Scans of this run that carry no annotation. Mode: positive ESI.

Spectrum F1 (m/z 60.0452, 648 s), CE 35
59.061|100
60.045|10
60.056|5
60.082|4
60.065|4

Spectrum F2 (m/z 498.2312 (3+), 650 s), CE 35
129.103|100
628.305|89
110.072|66
926.470|63
286.152|61
212.096|45
366.128|41
481.155|37
711.325|34
186.124|32

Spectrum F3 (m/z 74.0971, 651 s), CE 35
74.097|100
56.050|11
66.480|3
66.494|2
72.258|2
72.225|2
59.091|2
60.059|2
57.750|2
63.898|2

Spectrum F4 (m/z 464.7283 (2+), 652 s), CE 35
371.696|100
86.061|45
372.197|45
159.077|43
141.066|35
129.103|35
70.066|29
457.289|29
84.082|20
742.387|20

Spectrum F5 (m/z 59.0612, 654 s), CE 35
59.061|100
58.066|1

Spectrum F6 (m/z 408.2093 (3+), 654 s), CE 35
408.209|100
185.093|18
246.156|17
313.139|16
288.167|12
372.188|10
300.167|9
390.199|7
175.119|6
355.162|5

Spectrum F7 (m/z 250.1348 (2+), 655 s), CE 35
70.066|100
127.087|99
345.188|76
84.081|65
97.029|53
175.119|46
136.062|35
130.087|25
86.061|23
112.087|16

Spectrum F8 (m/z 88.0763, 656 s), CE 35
88.076|100
70.066|5
72.045|1
67.059|1
72.880|1

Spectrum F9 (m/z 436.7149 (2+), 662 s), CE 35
70.066|100
436.715|56
129.103|40
149.023|36
84.082|36
244.166|29
501.205|28
372.225|25
329.158|18
350.692|16

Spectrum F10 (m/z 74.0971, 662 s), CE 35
74.097|100
56.050|10
66.897|2
61.820|2
55.130|2
66.963|2
61.612|2
61.830|2
67.877|2
53.150|2

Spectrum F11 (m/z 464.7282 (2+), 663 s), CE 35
371.696|100
86.061|52
372.198|44
457.288|43
159.077|43
141.066|38
329.194|24
129.103|21
187.072|20
143.082|20

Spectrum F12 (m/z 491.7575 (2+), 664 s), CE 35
84.081|100
491.757|48
129.103|41
70.066|29
854.412|14
329.194|12
668.349|11
175.119|8
155.082|8
855.412|8

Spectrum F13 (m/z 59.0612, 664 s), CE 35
59.061|100

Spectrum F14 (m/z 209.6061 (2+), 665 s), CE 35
164.071|100
232.141|60
361.183|56
70.066|48
343.172|44
112.087|43
69.424|39
61.498|35
66.585|33
102.055|32

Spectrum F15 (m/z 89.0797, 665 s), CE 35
89.080|100
72.045|81
70.066|31
72.082|27
75.984|5

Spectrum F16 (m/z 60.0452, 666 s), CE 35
59.061|100
60.045|10
60.065|4
60.056|3
60.082|2
60.058|2
59.035|1
59.088|1

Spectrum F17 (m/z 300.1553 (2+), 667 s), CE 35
70.066|100
129.103|34
84.081|20
226.155|12
502.253|8
259.094|7
180.102|7
89.060|6
355.197|6
133.086|6

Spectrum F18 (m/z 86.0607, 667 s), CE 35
86.061|100
69.034|36
70.066|11
58.996|8
58.066|7

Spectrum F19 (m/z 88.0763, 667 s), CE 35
88.076|100
70.066|4
72.045|2
61.907|1

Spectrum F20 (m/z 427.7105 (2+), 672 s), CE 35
427.711|100
70.066|85
84.082|44
129.103|37
136.062|31
483.196|29
244.166|28
248.113|25
611.256|23
225.087|21

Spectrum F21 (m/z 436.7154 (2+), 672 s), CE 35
70.066|100
436.715|64
149.024|35
350.691|33
501.206|32
372.224|27
84.081|26
329.157|25
129.103|25
629.264|21

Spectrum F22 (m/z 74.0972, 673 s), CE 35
74.097|100
56.050|6
66.852|3
57.034|2
72.586|2
61.994|2
64.104|2
59.463|2
53.107|2
64.011|2

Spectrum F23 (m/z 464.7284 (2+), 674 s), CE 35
371.696|100
86.061|69
457.289|53
372.198|45
159.077|39
141.066|37
129.103|26
329.193|24
187.072|21
102.056|20

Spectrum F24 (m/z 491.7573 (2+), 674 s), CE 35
84.081|100
491.758|50
129.103|36
70.066|23
668.346|15
483.245|15
115.087|12
854.410|10
226.119|9
255.145|8

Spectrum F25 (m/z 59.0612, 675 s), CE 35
59.061|100
59.035|1
59.086|1

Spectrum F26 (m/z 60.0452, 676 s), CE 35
59.061|100
60.045|9
60.057|5
60.065|5
60.082|2
60.058|1
59.087|1
59.035|1

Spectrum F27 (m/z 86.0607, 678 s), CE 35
86.061|100
69.034|25
68.025|12
66.910|12
70.066|10
66.956|7

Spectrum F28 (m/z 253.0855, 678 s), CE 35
216.087|100
193.086|97
70.066|73
84.081|72
193.134|72
57.941|69
141.946|58
90.055|58
87.045|56
179.224|56

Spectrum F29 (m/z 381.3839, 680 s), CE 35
282.881|100
304.863|72
304.883|66
70.066|54
84.081|53
300.892|40
189.033|33
117.934|32
51.974|30
66.962|30

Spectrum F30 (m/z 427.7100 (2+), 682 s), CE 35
70.066|100
427.710|91
129.102|47
483.195|47
84.081|43
611.254|32
329.194|29
244.166|28
225.087|24
372.225|22

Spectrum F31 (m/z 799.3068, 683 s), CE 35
501.969|100
555.245|80

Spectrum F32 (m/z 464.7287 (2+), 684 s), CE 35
371.696|100
86.061|94
159.077|68
372.198|50
457.289|46
141.066|41
70.066|39
129.103|34
187.072|30
329.194|30

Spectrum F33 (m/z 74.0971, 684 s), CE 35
74.097|100
56.050|8
57.034|3
53.161|2
61.538|2
53.163|2
61.834|2
63.519|2
55.152|2
61.814|1

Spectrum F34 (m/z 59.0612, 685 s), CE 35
59.061|100

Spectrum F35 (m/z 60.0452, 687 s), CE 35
59.061|100
60.045|9
60.056|4
60.065|4
60.082|1
60.058|1
59.087|1
59.035|1

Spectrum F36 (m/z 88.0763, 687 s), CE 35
88.076|100
70.066|5
72.045|1
57.019|1

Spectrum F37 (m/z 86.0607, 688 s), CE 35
86.061|100
69.034|33
57.034|11
70.066|9
66.973|9
68.025|9

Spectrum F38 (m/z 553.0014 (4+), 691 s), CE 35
644.300|100
155.082|29
628.953|28
171.077|25
186.124|24
647.960|22
396.224|22
355.073|21
647.627|20
2158.264|19

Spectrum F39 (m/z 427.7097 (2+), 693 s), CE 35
70.066|100
427.710|97
483.195|62
84.081|38
129.103|30
372.225|29
611.254|24
244.166|23
155.045|18
147.113|18

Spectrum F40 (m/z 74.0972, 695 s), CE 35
74.097|100
56.050|7
66.749|2
64.417|2
61.920|2
50.648|2
51.193|1
57.335|1
53.856|1

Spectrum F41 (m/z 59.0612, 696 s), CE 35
59.061|100
59.035|1

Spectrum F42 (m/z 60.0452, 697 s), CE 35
59.061|100
60.045|8
60.056|4
60.065|3
60.082|2
60.058|1
59.035|1
59.087|1

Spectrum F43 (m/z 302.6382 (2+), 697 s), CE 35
84.045|100
175.119|46
347.168|40
70.066|33
129.066|32
458.200|31
158.093|29
84.082|25
135.117|25
102.056|25

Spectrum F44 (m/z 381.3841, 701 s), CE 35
282.881|100
70.066|87
304.864|83
84.081|69
304.881|64
66.978|60
164.022|59
175.120|56
67.068|52
71.016|52

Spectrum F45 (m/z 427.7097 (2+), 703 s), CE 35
427.710|100
70.066|93
483.195|57
129.103|31
84.082|29
611.253|29
244.166|27
155.046|19
372.225|16
411.211|14

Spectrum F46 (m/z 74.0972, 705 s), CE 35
74.097|100
56.050|9
57.034|2
61.968|2
53.213|2
70.239|1
57.354|1
61.657|1
57.363|1
67.144|1

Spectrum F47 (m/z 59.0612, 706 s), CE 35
59.061|100
59.035|1
59.086|1

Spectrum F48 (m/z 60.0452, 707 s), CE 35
59.061|100
60.045|9
60.056|5
60.065|4
60.082|2
60.058|1
59.035|1
59.086|1
59.088|1

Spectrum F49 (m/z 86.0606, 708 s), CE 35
86.061|100
69.034|20
61.894|11
70.066|10
59.931|8
61.885|8

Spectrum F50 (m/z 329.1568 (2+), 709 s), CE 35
329.157|100
195.077|52
270.109|36
129.019|33
153.066|24
312.131|17
70.066|14
175.119|12
269.125|10
157.014|9

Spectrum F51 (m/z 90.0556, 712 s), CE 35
72.045|100
72.082|94

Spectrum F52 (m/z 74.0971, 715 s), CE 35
74.097|100
56.050|8
69.667|2
50.095|2
61.860|2
61.698|2
69.718|2
52.826|2
54.106|2
60.798|2

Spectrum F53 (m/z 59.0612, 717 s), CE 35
59.061|100

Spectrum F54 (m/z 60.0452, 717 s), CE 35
59.061|100
60.045|8
60.065|4
60.056|4
60.058|1
60.082|1

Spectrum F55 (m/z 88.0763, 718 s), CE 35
88.076|100
70.066|5
72.045|1
65.905|1

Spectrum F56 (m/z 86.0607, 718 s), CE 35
86.061|100
69.034|30
68.025|14
70.066|12
75.015|9
59.900|9

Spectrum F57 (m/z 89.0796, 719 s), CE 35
89.080|100
72.045|73
70.066|39
72.082|27
71.069|6

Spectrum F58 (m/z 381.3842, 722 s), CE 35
282.882|100
304.865|85
70.066|73
175.119|73
142.050|59
298.039|55
74.061|55
75.929|51
129.103|50
280.690|48

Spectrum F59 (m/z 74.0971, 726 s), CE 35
74.097|100
56.050|6
52.952|2
61.326|2
61.648|2
53.922|2
51.206|2

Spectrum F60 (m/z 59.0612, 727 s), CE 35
59.061|100
58.066|1
59.087|1

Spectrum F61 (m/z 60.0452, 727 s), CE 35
59.061|100
60.045|9
60.056|4
60.065|4
60.082|2
60.058|1

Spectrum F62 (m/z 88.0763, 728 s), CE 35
88.076|100
70.066|5
72.045|2
59.931|1

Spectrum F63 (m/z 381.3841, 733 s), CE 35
84.081|100
279.326|92
70.066|90
144.936|88
204.775|88
359.250|87
245.747|80
62.042|80
342.308|79
131.871|79

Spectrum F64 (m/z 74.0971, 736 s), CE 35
74.097|100
56.050|7
64.172|2
72.590|2
69.666|2
64.177|1
61.645|1
50.582|1
58.078|1

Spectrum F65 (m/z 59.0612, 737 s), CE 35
59.061|100

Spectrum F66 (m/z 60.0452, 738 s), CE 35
59.061|100
60.045|9
60.056|4
60.065|4
60.058|2
60.082|1
59.035|1
59.087|1

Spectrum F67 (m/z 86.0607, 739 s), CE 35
86.061|100
69.034|16
58.066|11
68.025|10
68.051|8
62.075|8
62.032|7

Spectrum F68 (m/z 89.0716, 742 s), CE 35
72.045|100
61.012|65
70.066|34
72.082|19

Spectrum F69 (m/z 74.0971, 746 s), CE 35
74.097|100
56.050|5
57.475|2
66.007|2
50.419|2
67.244|2
53.437|2
53.358|1
57.542|1
57.400|1

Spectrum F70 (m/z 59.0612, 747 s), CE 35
59.061|100
59.035|1
59.086|1
59.088|1

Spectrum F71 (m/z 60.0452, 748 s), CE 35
59.061|100
60.045|8
60.057|4
60.065|4
60.058|1
60.082|1
59.087|1

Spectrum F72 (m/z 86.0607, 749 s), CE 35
86.061|100
69.034|25
53.007|9

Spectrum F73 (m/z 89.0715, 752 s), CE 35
72.045|100
61.011|77
70.066|47
72.082|22

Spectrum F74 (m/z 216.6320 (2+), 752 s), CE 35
84.081|100
175.119|35
304.162|32
70.066|21
102.056|20
129.102|20
286.151|16
61.664|15
242.988|14
60.056|13

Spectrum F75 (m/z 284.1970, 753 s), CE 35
239.140|100
193.134|82
221.128|45
76.008|37
270.313|32
69.883|31
177.924|31
76.075|31
67.097|29
76.000|28

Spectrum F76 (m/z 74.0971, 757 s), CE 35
74.097|100
56.050|5
59.666|2
61.796|2
57.435|1
57.447|1
61.834|1
62.005|1

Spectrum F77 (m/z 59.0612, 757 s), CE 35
59.061|100
58.066|1

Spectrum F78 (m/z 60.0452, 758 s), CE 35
59.061|100
60.045|8
60.056|4
60.065|4
60.082|1

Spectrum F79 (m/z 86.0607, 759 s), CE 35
86.061|100
69.034|19
67.073|9
67.022|9
51.971|8

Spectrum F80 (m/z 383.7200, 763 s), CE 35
383.720|100
86.097|60
193.134|31
70.066|31
329.193|27
175.119|24
325.990|22
161.194|17
274.840|17
72.079|16

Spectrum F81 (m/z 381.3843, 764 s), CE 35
59.565|100
84.081|84
53.240|77
93.474|73
191.225|70
69.520|69
61.880|66
178.325|65
57.296|65
57.347|63

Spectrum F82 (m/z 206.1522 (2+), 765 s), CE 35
206.152|100
149.024|23
84.081|16
241.155|11
225.043|9
116.053|7
184.157|7
87.045|6
133.234|5
192.229|5

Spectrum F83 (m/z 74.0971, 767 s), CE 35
74.097|100
56.050|6
57.740|2
62.346|2
57.763|2
57.704|1
70.280|1
52.939|1
55.514|1
65.290|1

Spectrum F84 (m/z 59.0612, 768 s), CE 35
59.061|100
58.066|1

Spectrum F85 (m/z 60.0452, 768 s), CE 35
59.061|100
60.045|8
60.056|4
60.065|4
60.082|1
60.058|1

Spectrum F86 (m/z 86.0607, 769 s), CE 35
86.061|100
69.034|16
57.034|11
70.066|11
56.088|9
61.989|9

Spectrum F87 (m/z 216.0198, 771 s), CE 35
216.020|100
84.081|58
121.065|31
162.021|27
162.060|26
190.870|26
63.947|24
166.846|24
158.093|22
177.870|22

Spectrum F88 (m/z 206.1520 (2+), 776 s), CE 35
206.152|100
84.081|8
241.155|7
149.024|4
184.157|4
58.066|3
128.107|2
183.149|2
183.624|2
138.091|2

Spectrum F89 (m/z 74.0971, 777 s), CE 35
74.097|100
56.050|5
51.023|1
59.554|1
64.234|1
57.410|1
55.293|1
72.150|1
67.065|1
62.008|1

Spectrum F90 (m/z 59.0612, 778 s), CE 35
59.061|100
59.030|1
58.066|1

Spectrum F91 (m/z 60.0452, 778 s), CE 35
59.061|100
60.045|8
60.056|4
60.065|4
60.082|1

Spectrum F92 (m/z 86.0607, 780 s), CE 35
86.061|100
69.034|32
70.066|12
79.870|12
52.954|10

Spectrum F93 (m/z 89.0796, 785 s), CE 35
89.080|100
72.045|81
70.066|34
72.082|32
61.092|4

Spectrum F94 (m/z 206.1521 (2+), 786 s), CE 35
206.152|100
241.155|8
84.081|8
184.157|6
149.024|3
128.107|2
183.149|2
58.066|2
60.082|1
87.045|1

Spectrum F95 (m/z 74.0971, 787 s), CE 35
74.097|100
56.050|3
67.153|3
64.487|2
61.989|2
67.146|2
53.806|1
61.993|1
61.977|1
53.089|1

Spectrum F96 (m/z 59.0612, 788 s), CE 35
59.061|100

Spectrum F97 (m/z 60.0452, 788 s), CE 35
59.061|100
60.045|8
60.056|4
60.065|4
60.082|1

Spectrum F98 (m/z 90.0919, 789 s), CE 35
72.081|100
72.045|56
90.092|50
55.055|19
73.066|12

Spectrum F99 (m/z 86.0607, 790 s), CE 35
86.061|100
69.034|22
66.967|11
50.927|9

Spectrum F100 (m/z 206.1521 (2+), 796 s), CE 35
206.152|100
84.081|9
149.024|8
241.156|8
225.044|5
184.157|5
304.878|5
203.875|3
58.066|3
87.045|2

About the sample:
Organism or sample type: Bacteroides thetaiotaomicron
MS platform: Thermo Q-Exactive HF
Strain: ATCC 29148
Treatment: 13C-labelled inulin tracer
Method: HILIC-HRMS
Material: microbial cells
Time: 24 h
Dataset: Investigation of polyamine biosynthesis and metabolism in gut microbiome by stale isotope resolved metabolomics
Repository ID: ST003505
